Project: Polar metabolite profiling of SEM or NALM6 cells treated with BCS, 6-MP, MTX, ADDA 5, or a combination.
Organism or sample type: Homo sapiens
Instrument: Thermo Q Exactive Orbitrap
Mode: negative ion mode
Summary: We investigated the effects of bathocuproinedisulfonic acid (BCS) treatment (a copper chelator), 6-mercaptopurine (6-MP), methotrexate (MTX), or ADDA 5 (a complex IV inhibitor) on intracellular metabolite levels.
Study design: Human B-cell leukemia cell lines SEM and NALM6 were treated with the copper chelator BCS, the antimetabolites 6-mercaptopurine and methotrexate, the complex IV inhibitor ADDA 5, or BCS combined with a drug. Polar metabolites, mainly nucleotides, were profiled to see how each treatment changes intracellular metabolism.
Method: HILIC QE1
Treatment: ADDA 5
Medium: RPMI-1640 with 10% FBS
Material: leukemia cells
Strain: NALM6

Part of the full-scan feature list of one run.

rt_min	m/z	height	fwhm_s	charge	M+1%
4.77	396.970	2.4e7	5	-	-
4.77	227.005	2.1e7	9	1	13
4.77	203.995	9.2e6	8	-	-
4.77	111.994	7.9e6	11	-	-
4.79	229.987	1.9e8	10	-	-
4.79	139.989	3.4e7	18	1	8
4.79	199.982	8.3e6	10	-	-
4.81	228.013	2.1e7	13	1	12
4.82	147.030	2.9e7	14	1	5
4.82	245.972	1.2e7	3	-	-
4.82	181.992	1.1e7	11	-	-
4.82	381.982	1.1e7	5	-	-
4.82	138.002	9.8e6	10	-	-
4.82	641.945	9.4e6	3	1	32
4.82	89.024	8.4e6	8	-	-
4.82	625.950	8.1e6	3	1	32
4.87	130.087	8.4e6	11	-	-
4.90	275.014	1.8e7	4	-	-
4.90	335.017	1.4e7	8	1	16
4.90	362.994	1.3e7	4	-	-
4.98	257.982	3.0e8	8	1	13
4.98	306.986	1.2e8	12	-	-
4.98	395.968	9.9e7	6	-	-
4.98	229.987	1.5e7	7	-	-
4.98	335.017	1.4e7	12	-	-
4.98	245.972	1.1e7	3	1	7
5.01	350.976	1.9e7	5	1	14
5.01	228.013	1.5e7	24	-	-
5.11	307.989	1.6e7	3	-	-
5.11	308.981	1.0e7	3	-	-
5.11	276.988	1.0e7	3	1	13
5.36	275.014	6.8e7	6	1	13
5.36	110.958	3.4e7	16	1	2
5.38	99.009	9.1e6	6	-	-
5.49	394.966	4.1e8	4	1	16
5.49	129.019	8.9e7	14	1	5
5.49	362.994	8.2e7	5	1	15
5.49	275.014	7.7e7	4	1	13
5.49	142.999	6.5e7	21	-	-
5.49	306.986	6.1e7	3	1	13
